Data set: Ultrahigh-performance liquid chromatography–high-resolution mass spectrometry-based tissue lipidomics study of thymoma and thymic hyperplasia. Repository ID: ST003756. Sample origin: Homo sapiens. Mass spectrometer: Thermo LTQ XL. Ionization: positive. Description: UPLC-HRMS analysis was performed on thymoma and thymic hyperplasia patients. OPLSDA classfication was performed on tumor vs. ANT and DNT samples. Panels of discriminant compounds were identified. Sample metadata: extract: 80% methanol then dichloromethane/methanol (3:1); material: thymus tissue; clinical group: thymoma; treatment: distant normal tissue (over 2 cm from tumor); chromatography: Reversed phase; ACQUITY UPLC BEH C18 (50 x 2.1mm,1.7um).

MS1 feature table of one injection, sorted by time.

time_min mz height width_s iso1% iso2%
0.84 200.081 5.4e3 9 - -
0.84 725.520 5.1e3 6 - -
0.86 353.121 2.8e4 5 - -
0.86 589.398 2.7e4 7 54 -
0.86 531.273 2.6e4 10 - -
0.86 198.204 2.2e4 18 - -
0.86 366.321 2.1e4 9 - -
0.86 644.492 1.5e4 6 - -
0.86 633.425 1.1e4 7 96 -
0.86 276.233 8.1e3 9 - -
0.86 482.368 6.8e3 5 - -
0.86 498.399 6.5e3 6 - -
0.87 545.372 5.6e4 7 75 -
0.87 463.130 5.1e4 5 - -
0.87 567.385 4.1e4 6 51 -
0.87 286.311 2.6e4 6 - -
0.87 940.631 2.5e4 7 42 -
0.87 600.467 2.1e4 6 34 -
0.87 656.486 1.4e4 4 - -
0.87 508.187 1.3e4 6 - -
0.87 324.290 1.1e4 8 - -
0.87 654.330 9.6e3 6 - -
0.87 350.290 9.5e3 7 - -
0.87 352.227 9.5e3 6 - -
0.87 252.233 9.0e3 5 - -
0.87 443.394 8.5e3 10 - -
0.87 311.294 8.3e3 6 - -
0.87 772.549 7.0e3 4 - -
0.87 520.435 4.7e3 6 - -
0.89 896.605 6.0e4 7 43 10
0.89 336.326 4.7e4 7 15 25
0.89 625.623 4.6e4 7 34 -
0.89 301.217 3.8e4 6 20 -
0.89 512.415 3.6e4 7 21 -
0.89 399.394 3.2e4 7 - -
0.89 556.441 3.1e4 7 29 -
0.89 492.832 2.5e4 7 44 -
0.89 470.819 2.0e4 7 56 -
0.89 674.460 1.7e4 7 39 -
0.89 322.295 1.5e4 6 - -
0.89 296.331 1.4e4 6 - -
0.89 400.341 1.1e4 7 - -
0.89 410.047 9.3e3 6 - -
0.89 455.185 7.6e3 5 - -
0.89 464.128 7.3e3 4 - -
0.89 228.233 5.9e3 7 - -
0.89 984.659 5.3e3 7 - -
0.90 468.389 5.2e4 7 20 -
0.90 501.848 2.9e4 7 37 -
0.90 588.422 2.7e4 10 29 -
0.90 332.331 2.1e4 13 - -
0.90 326.306 1.7e4 7 - -
0.90 614.483 1.6e4 7 31 -
0.90 384.360 1.4e4 19 - -
0.90 526.409 1.1e4 6 - -
0.90 426.358 9.9e3 5 - -
0.90 148.061 8.0e3 10 - -
0.90 384.371 7.7e3 27 - -
0.90 695.510 6.7e3 6 - -
0.90 295.275 5.7e3 5 - -
0.90 688.503 5.7e3 7 - -
0.90 585.430 4.5e3 5 - -
0.92 424.363 6.0e4 7 - -
0.92 278.248 4.2e4 6 - -
0.92 570.457 2.1e4 8 31 -
0.92 583.413 2.0e4 7 34 -
0.92 374.303 1.2e4 8 - -
0.92 658.508 8.6e3 7 - -
0.92 265.009 8.6e3 11 - -
0.92 456.112 7.1e3 6 - -
0.92 659.447 6.3e3 6 - -
0.92 172.133 6.3e3 21 - -
0.92 236.113 4.3e3 32 - -
0.92 702.518 3.8e3 7 - -
0.94 526.430 3.6e4 7 22 -
0.94 116.143 3.2e4 16 - -
0.94 299.306 2.8e4 7 - -
0.94 522.354 2.2e4 7 - -
0.94 527.370 2.0e4 8 - -
0.94 436.341 1.6e4 17 - -
0.94 457.435 1.4e4 7 - -
0.94 346.346 6.8e3 11 - -
0.94 310.347 6.1e3 8 - -
0.94 615.420 6.0e3 6 - -
0.94 966.477 5.5e3 19 - -
0.94 439.317 5.4e3 8 - -
0.94 100.075 5.2e3 11 - -
0.94 156.077 4.6e3 27 - -
0.94 454.291 4.5e3 5 - -
0.95 482.404 4.4e4 7 27 -
0.95 581.400 1.7e4 10 32 -
0.95 446.419 1.3e4 5 - -
0.95 328.321 1.1e4 12 - -
0.95 312.327 1.0e4 8 - -
0.95 314.269 9.9e3 18 - -
0.95 480.308 9.7e3 5 - -
0.95 364.342 7.0e3 5 - -
0.95 429.548 7.0e3 19 - -
0.95 625.427 6.8e3 8 - -
0.95 429.392 6.2e3 15 - -
0.95 319.284 6.1e3 5 - -
0.95 216.160 4.9e3 14 - -
0.95 265.196 4.1e3 13 - -
0.97 490.458 4.8e4 6 23 -
0.97 254.248 2.8e4 7 - -
0.97 284.295 2.1e4 7 17 -
0.97 660.479 1.5e4 18 38 -
0.97 483.343 1.2e4 11 - -
0.97 571.396 1.1e4 11 - -
0.97 370.404 1.0e4 7 - -
0.97 533.502 9.5e3 4 - -
0.97 275.259 8.4e3 6 - -
0.97 603.413 7.1e3 9 91 -
0.97 598.378 5.5e3 5 - -
0.97 463.377 5.3e3 6 - -
0.97 168.123 4.2e3 11 - -
0.98 438.378 4.8e4 7 18 -
0.98 292.285 2.5e4 7 - -
0.98 618.600 1.2e4 10 - -
0.98 616.453 7.9e3 26 - -
0.98 429.368 5.6e3 18 - -
1.00 394.353 5.4e4 6 13 -
1.00 351.323 1.7e4 7 - -
1.00 456.289 1.1e4 6 - -
1.00 318.220 7.8e3 8 - -
1.00 581.902 5.4e3 7 101 -
1.00 716.549 5.3e3 8 - -
1.00 322.217 5.0e3 5 - -
1.00 384.375 4.8e3 27 - -
1.00 678.454 4.3e3 4 - -
1.02 554.175 5.3e4 5 26 18
1.02 350.327 4.0e4 7 14 -
1.02 302.246 1.8e4 7 - -
1.02 364.215 1.8e4 7 - -
1.02 198.206 1.1e4 10 - -
1.02 380.352 1.1e4 8 - -
1.02 263.238 8.4e3 6 - -
1.02 415.042 8.0e3 6 - -
1.02 122.125 7.7e3 18 - -
1.02 506.847 7.7e3 6 - -
1.02 348.238 5.8e3 5 - -
1.02 530.211 5.8e3 6 - -
1.02 968.663 5.5e3 14 - -
1.02 417.039 5.4e3 6 - -
1.02 384.373 5.3e3 13 - -
1.02 470.340 4.8e3 5 - -
1.02 528.862 4.5e3 7 - -
1.02 192.138 4.1e3 36 - -
1.03 408.293 3.5e4 7 18 -
1.03 617.597 2.9e4 10 - -
1.03 314.342 2.4e4 7 - -
1.03 324.363 2.1e4 12 20 -
1.03 190.126 1.9e4 5 - -
1.03 515.361 1.8e4 6 48 -
1.03 537.374 1.5e4 8 41 -
1.03 258.222 1.1e4 7 - -
1.03 306.300 9.3e3 8 - -
1.03 438.297 8.8e3 7 - -
1.03 366.336 7.5e3 10 - -
1.03 530.404 6.8e3 6 - -
1.03 488.393 5.8e3 24 - -
1.03 442.346 5.4e3 8 - -
1.03 672.524 5.3e3 8 - -
1.03 612.503 5.3e3 6 - -
1.03 370.368 4.9e3 5 - -
1.03 663.780 4.8e3 7 - -
1.03 378.357 4.7e3 5 - -
1.03 942.625 4.4e3 5 120 -
1.05 270.280 2.7e4 5 15 -
1.05 325.322 1.4e4 8 - -
1.05 584.472 1.1e4 9 24 -
1.05 628.497 7.7e3 10 - -
1.05 280.258 7.4e3 8 - -
1.05 428.372 6.5e3 9 - -
1.05 877.097 6.4e3 7 92 -
1.05 434.323 4.8e3 20 - -
1.05 450.299 4.4e3 7 - -
1.06 399.394 3.6e4 5 14 -
1.06 880.610 1.8e4 7 42 -
1.06 924.636 1.3e4 9 51 -
1.06 115.123 1.1e4 14 - -
1.06 540.446 1.0e4 11 - -
1.06 270.308 9.5e3 7 - -
1.06 898.599 7.9e3 6 127 -
1.06 422.268 7.4e3 4 - -
1.06 920.613 6.0e3 10 97 -
1.06 294.280 5.9e3 8 - -
1.06 338.378 4.3e3 14 - -
1.08 496.420 2.2e4 9 21 -
1.08 836.585 2.1e4 7 42 -
1.08 103.123 1.9e4 15 - -
1.08 792.558 1.9e4 9 51 -
1.08 452.394 1.8e4 7 27 -
1.08 340.394 1.7e4 14 - -
1.08 382.331 1.5e4 25 - -
1.08 549.570 1.2e4 5 33 -
1.08 854.574 1.1e4 8 100 -
1.08 493.347 9.7e3 8 - -
1.08 427.389 5.6e3 16 - -
1.08 338.328 5.5e3 18 - -
1.10 653.654 2.3e4 7 37 -
1.10 748.532 2.0e4 10 35 -
1.10 535.518 1.5e4 4 - -
1.10 411.393 1.1e4 8 - -
1.10 832.560 1.1e4 7 112 -
1.10 876.586 7.5e3 9 148 -
1.10 356.316 6.9e3 21 - -
1.10 388.393 6.0e3 28 - -
1.10 269.227 5.4e3 5 - -
1.10 670.545 4.8e3 6 - -
1.11 511.518 1.5e4 3 - -
1.11 303.232 9.5e3 4 - -
1.11 493.309 6.4e3 7 - -
1.13 356.388 3.0e4 7 19 -
1.13 282.272 1.8e4 5 - -
1.13 568.426 1.3e4 8 35 -
1.13 273.290 5.7e3 10 - -
1.13 372.347 5.6e3 9 - -
1.13 376.318 4.9e3 12 - -
1.13 385.340 4.9e3 8 - -
1.13 789.666 4.6e3 10 - -
1.13 378.409 3.8e3 6 - -
1.15 551.586 2.0e4 6 31 -
1.15 704.506 1.7e4 10 - -
1.15 408.367 1.4e4 9 - -
1.15 788.534 7.2e3 9 36 -
1.15 584.421 5.8e3 8 - -
1.15 555.400 5.7e3 8 - -
1.15 355.368 4.0e3 22 - -
1.16 1191.958 3.5e4 5 101 30
1.16 327.337 2.7e4 11 17 -
1.16 935.739 1.7e4 7 62 -
1.16 398.435 1.5e4 8 - -
1.16 258.279 1.1e4 8 - -
1.16 767.685 9.1e3 10 58 -
1.16 810.548 9.0e3 8 101 -
1.16 459.308 5.7e3 14 - -
1.16 800.295 5.4e3 21 - -
1.16 846.674 5.4e3 10 47 -
1.16 236.168 5.1e3 11 - -
1.16 511.374 4.5e3 12 - -
1.16 394.274 4.3e3 6 - -
1.16 138.091 4.2e3 21 - -
1.16 404.312 4.1e3 7 - -
1.16 296.331 4.1e3 8 - -
1.16 554.209 3.9e3 11 - -
1.18 623.529 2.3e4 8 30 -
1.18 105.042 2.1e4 7 - -
1.18 352.393 2.1e4 6 26 -
1.18 665.576 1.8e4 9 36 -
1.18 354.409 1.3e4 13 - -
1.18 444.362 1.2e4 12 - -
1.18 320.235 7.5e3 11 - -
1.18 439.424 5.6e3 9 - -
1.18 679.518 5.5e3 7 - -
1.18 398.248 5.2e3 16 - -
1.18 918.745 5.2e3 7 - -
1.18 452.292 5.0e3 11 - -
1.18 811.552 4.8e3 8 - -
1.18 567.418 4.6e3 9 - -
1.18 140.889 4.1e3 8 - -
1.18 134.044 4.0e3 20 - -
1.19 585.531 1.9e4 8 37 -
1.19 198.200 1.5e4 21 - -
1.19 564.542 1.3e4 6 - -
1.19 386.326 8.9e3 9 - -
1.19 631.524 8.8e3 10 49 -
1.19 200.076 8.7e3 15 - -
1.19 549.407 8.2e3 9 - -
1.19 398.362 7.7e3 8 - -
1.19 283.278 6.4e3 11 - -
1.19 288.287 6.2e3 6 - -
1.19 766.527 4.9e3 8 - -
1.19 651.524 4.8e3 8 - -
1.21 408.308 2.8e4 9 19 15
1.21 917.784 2.4e4 7 65 24
1.21 647.502 2.0e4 8 32 -
1.21 472.356 1.6e4 11 - -
1.21 626.409 1.4e4 7 41 -
1.21 532.226 1.3e4 13 27 -
1.21 938.736 1.3e4 5 46 -
1.21 682.517 9.7e3 6 - -
1.21 364.342 9.0e3 13 - -
1.21 424.282 7.7e3 7 - -
1.21 912.795 7.0e3 6 59 -
1.21 928.775 6.7e3 6 54 -
1.21 667.596 5.7e3 5 - -
1.21 534.435 5.7e3 7 - -
1.21 789.036 5.7e3 12 - -
1.21 785.503 5.2e3 8 - -
1.21 572.440 5.1e3 10 - -
1.21 504.232 5.0e3 9 - -
1.21 401.248 4.6e3 5 - -
1.21 744.508 4.4e3 10 - -
1.21 297.298 4.0e3 8 - -
1.23 366.231 4.6e4 12 17 -
1.23 688.368 3.4e4 7 39 -
1.23 282.285 3.0e4 11 17 -
1.23 458.305 2.6e4 11 - -
1.23 412.378 2.2e4 11 28 -
1.23 433.283 7.0e3 6 - -
1.23 438.239 6.5e3 12 - -
1.23 445.366 5.0e3 16 - -
1.23 410.245 4.0e3 12 - -
1.24 563.531 1.4e4 5 - -
1.24 587.385 5.6e3 5 - -
1.24 350.254 5.3e3 16 - -
1.26 409.183 2.0e4 7 16 -
1.26 198.204 1.2e4 7 - -
1.26 491.339 8.8e3 7 - -
1.26 453.440 7.7e3 7 - -
1.26 308.295 7.0e3 10 - -
1.26 200.078 6.9e3 12 - -
1.26 602.462 5.6e3 7 - -
1.26 402.316 4.7e3 8 - -
1.26 283.276 4.6e3 10 - -
1.26 320.316 4.5e3 10 - -
1.26 161.107 3.9e3 17 - -
1.28 546.437 5.5e4 6 27 -
1.28 205.086 5.2e3 8 - -
1.28 610.459 4.9e3 13 - -
1.28 589.565 4.6e3 7 - -
1.29 296.295 2.3e4 11 - -
1.31 316.309 3.9e4 10 39 -
1.31 474.312 1.2e4 6 20 -
1.31 431.383 1.1e4 12 - -
1.31 628.193 7.1e3 6 44 -
1.31 631.610 5.1e3 7 - -
1.31 180.081 4.9e3 9 - -
1.31 161.071 4.2e3 32 - -
1.33 394.368 2.8e4 13 - -
1.33 334.310 1.3e4 10 28 -
1.34 356.280 2.8e4 7 19 -
1.34 286.253 9.1e3 8 20 -
1.34 467.118 7.1e3 6 - -
1.34 502.344 5.4e3 8 - -
1.34 469.113 4.3e3 5 - -
1.36 467.457 3.9e4 7 23 -
1.36 426.466 1.4e4 6 23 -
1.36 512.175 1.0e4 7 - -
1.36 466.109 9.1e3 6 - -
1.36 514.172 5.5e3 9 - -
1.38 466.328 1.0e4 7 21 -
1.38 395.370 6.4e3 10 - -
1.38 769.545 4.8e3 10 78 -
1.38 344.076 4.2e3 8 - -
1.38 640.535 4.1e3 7 - -
1.39 558.454 8.2e3 11 - -
1.39 558.461 6.7e3 8 - -
1.39 429.415 6.0e3 11 - -
1.39 446.374 4.3e3 12 - -
1.41 725.519 5.0e3 12 - -
1.43 343.368 4.3e3 6 - -
1.43 157.134 4.1e3 10 - -
1.45 703.505 6.1e3 7 80 -
1.46 368.425 2.3e4 7 22 -
1.46 716.399 1.6e4 10 52 -
1.46 744.431 1.3e4 8 55 -
1.46 457.435 7.9e3 18 - -
1.46 681.493 7.8e3 7 49 -
1.46 429.420 4.1e3 18 - -
1.48 123.055 5.1e4 384 - -
1.50 659.480 7.8e3 7 54 -
1.52 324.326 2.9e4 6 10 -
1.53 460.268 1.0e4 26 - -
1.53 382.440 8.0e3 20 - -
1.53 637.467 6.8e3 8 70 -
1.55 439.424 6.7e3 8 24 -
1.55 131.118 4.0e3 24 - -
1.57 565.566 2.7e4 6 36 -
1.57 151.035 2.2e4 146 - -
1.57 621.628 1.1e4 6 46 -
1.57 615.453 6.2e3 8 79 -
1.57 461.189 4.8e3 7 - -
1.57 193.973 4.7e3 35 - -
1.59 122.096 2.5e4 265 - -
1.59 447.325 1.4e4 7 19 -
1.59 200.074 5.3e3 10 - -
1.59 368.246 4.5e3 7 - -
1.59 157.133 3.9e3 21 - -
1.59 368.352 3.9e3 7 - -
1.59 401.341 3.8e3 7 - -
1.61 170.066 5.2e4 322 - -
1.61 301.321 1.5e4 6 - -
1.61 394.262 8.4e3 10 - -
1.61 426.393 8.2e3 8 - -
1.61 387.267 4.3e3 8 - -
1.61 549.407 4.1e3 13 38 -
1.62 327.337 5.2e4 6 10 -
1.62 340.394 1.4e4 7 14 -
1.62 332.292 9.5e3 6 - -
1.62 638.336 8.2e3 6 35 -
1.64 591.581 3.2e4 13 39 -
1.64 647.644 2.0e4 17 41 -
1.64 547.457 7.1e3 7 34 -
1.66 666.366 6.2e3 6 - -
1.66 571.427 5.4e3 7 68 -
1.66 200.071 5.1e3 5 - -
1.66 575.488 4.0e3 7 - -
1.68 413.265 8.1e3 15 23 -
